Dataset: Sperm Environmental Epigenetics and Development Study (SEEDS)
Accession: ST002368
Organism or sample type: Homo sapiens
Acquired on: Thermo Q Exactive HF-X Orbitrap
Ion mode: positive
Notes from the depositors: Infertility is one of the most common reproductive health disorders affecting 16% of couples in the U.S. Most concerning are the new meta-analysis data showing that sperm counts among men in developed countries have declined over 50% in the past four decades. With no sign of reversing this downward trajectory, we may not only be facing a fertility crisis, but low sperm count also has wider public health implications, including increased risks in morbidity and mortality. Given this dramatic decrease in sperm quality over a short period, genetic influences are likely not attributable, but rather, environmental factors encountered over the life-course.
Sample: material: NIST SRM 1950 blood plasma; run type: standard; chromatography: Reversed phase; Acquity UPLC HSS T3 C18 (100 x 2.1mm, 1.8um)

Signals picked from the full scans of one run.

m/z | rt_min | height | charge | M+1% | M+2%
497.3603 | 16.85 | 2.4e6 | - | - | -
251.2006 | 16.85 | 2.4e6 | - | - | -
161.1326 | 16.85 | 1.3e6 | - | - | -
405.3726 | 16.85 | 8.1e5 | - | - | -
150.9697 | 16.85 | 6.3e5 | - | - | -
85.0648 | 16.85 | 4.5e5 | - | - | -
301.1409 | 16.88 | 2.8e6 | - | - | -
195.0645 | 16.88 | 2.4e6 | - | - | -
105.0700 | 16.88 | 1.0e6 | - | - | -
595.4937 | 16.88 | 9.8e5 | - | - | -
297.2427 | 16.88 | 8.6e5 | - | - | -
559.4726 | 16.88 | 8.5e5 | - | - | -
107.0856 | 16.88 | 6.3e5 | - | - | -
141.0911 | 16.88 | 4.7e5 | - | - | -
617.4756 | 16.90 | 9.9e6 | 1 | 34 | -
395.3132 | 16.90 | 4.1e6 | - | - | -
577.4832 | 16.90 | 2.1e6 | 1 | 30 | -
249.1851 | 16.90 | 1.2e6 | - | - | -
652.4118 | 16.90 | 9.5e5 | - | - | -
651.4130 | 16.90 | 8.8e5 | - | - | -
152.0072 | 16.90 | 5.2e5 | - | - | -
167.1047 | 16.90 | 5.1e5 | - | - | -
150.1127 | 16.90 | 4.4e5 | - | - | -
117.9822 | 16.90 | 4.2e5 | - | - | -
201.0125 | 16.90 | 4.1e5 | - | - | -
122.9851 | 16.93 | 4.6e6 | - | - | -
543.4026 | 16.93 | 1.6e6 | - | - | -
203.0526 | 16.93 | 4.1e5 | - | - | -
120.9946 | 16.93 | 3.8e5 | - | - | -
499.3760 | 16.95 | 1.1e6 | - | - | -
336.1286 | 16.95 | 8.0e5 | - | - | -
477.3939 | 16.95 | 6.6e5 | - | - | -
152.0061 | 16.95 | 4.9e5 | - | - | -
120.9820 | 16.95 | 4.5e5 | - | - | -
174.1278 | 16.95 | 3.9e5 | - | - | -
519.4025 | 16.98 | 3.1e6 | - | - | -
199.1693 | 16.98 | 1.6e6 | - | - | -
166.9807 | 16.98 | 1.2e6 | - | - | -
181.0836 | 16.98 | 1.0e6 | - | - | -
217.1799 | 16.98 | 4.6e5 | - | - | -
152.9855 | 16.98 | 4.3e5 | - | - | -
313.2736 | 17.01 | 5.4e6 | - | - | -
281.2474 | 17.01 | 4.2e6 | - | - | -
157.9541 | 17.01 | 3.5e6 | - | - | -
156.0997 | 17.01 | 3.3e6 | - | - | -
299.2579 | 17.01 | 2.2e6 | - | - | -
263.2368 | 17.01 | 2.0e6 | - | - | -
475.3760 | 17.01 | 1.3e6 | - | - | -
195.0993 | 17.01 | 1.1e6 | - | - | -
159.9511 | 17.01 | 1.1e6 | - | - | -
201.0734 | 17.01 | 1.0e6 | - | - | -
227.1253 | 17.01 | 7.7e5 | - | - | -
697.5813 | 17.01 | 7.4e5 | - | - | -
245.0784 | 17.01 | 5.3e5 | - | - | -
213.0733 | 17.01 | 5.2e5 | - | - | -
227.0889 | 17.01 | 4.7e5 | - | - | -
564.4392 | 17.03 | 9.6e6 | - | - | -
597.4494 | 17.03 | 3.0e6 | 1 | 34 | -
427.2822 | 17.03 | 2.1e6 | - | - | -
545.4182 | 17.03 | 2.1e6 | - | - | -
525.3918 | 17.03 | 1.9e6 | - | - | -
213.1097 | 17.03 | 1.7e6 | - | - | -
311.2192 | 17.03 | 1.0e6 | - | - | -
236.0715 | 17.03 | 1.0e6 | - | - | -
209.0785 | 17.03 | 9.7e5 | - | - | -
601.4813 | 17.03 | 9.1e5 | - | - | -
249.1096 | 17.03 | 8.7e5 | - | - | -
237.1460 | 17.03 | 8.2e5 | - | - | -
223.0941 | 17.03 | 8.0e5 | - | - | -
653.4293 | 17.03 | 7.3e5 | - | - | -
685.4361 | 17.03 | 6.1e5 | - | - | -
223.1304 | 17.03 | 4.9e5 | - | - | -
122.9851 | 17.05 | 5.5e6 | - | - | -
275.1616 | 17.05 | 1.4e6 | - | - | -
233.0784 | 17.05 | 5.4e5 | - | - | -
99.0417 | 17.05 | 4.1e5 | - | - | -
315.1337 | 17.08 | 9.2e6 | - | - | -
316.3209 | 17.08 | 7.4e6 | 1 | 24 | -
283.1076 | 17.08 | 6.5e6 | - | - | -
152.0707 | 17.08 | 3.9e6 | - | - | -
329.1495 | 17.08 | 3.5e6 | - | - | -
413.1681 | 17.08 | 2.9e6 | - | - | -
667.2744 | 17.08 | 2.5e6 | - | - | -
707.3288 | 17.08 | 2.4e6 | - | - | -
492.2131 | 17.08 | 2.0e6 | - | - | -
185.0785 | 17.08 | 1.7e6 | - | - | -
348.9899 | 17.08 | 1.6e6 | - | - | -
142.1228 | 17.08 | 1.6e6 | - | - | -
135.1169 | 17.08 | 1.4e6 | - | - | -
244.2635 | 17.08 | 1.3e6 | - | - | -
213.1461 | 17.08 | 6.0e5 | - | - | -
111.0917 | 17.08 | 5.3e5 | - | - | -
137.1326 | 17.08 | 5.1e5 | - | - | -
245.0995 | 17.08 | 4.8e5 | - | - | -
393.2094 | 17.08 | 4.8e5 | - | - | -
356.2067 | 17.08 | 4.5e5 | - | - | -
335.1252 | 17.10 | 3.4e6 | - | - | -
239.0890 | 17.10 | 9.1e5 | - | - | -
313.1620 | 17.10 | 7.6e5 | - | - | -
255.1565 | 17.10 | 6.4e5 | - | - | -
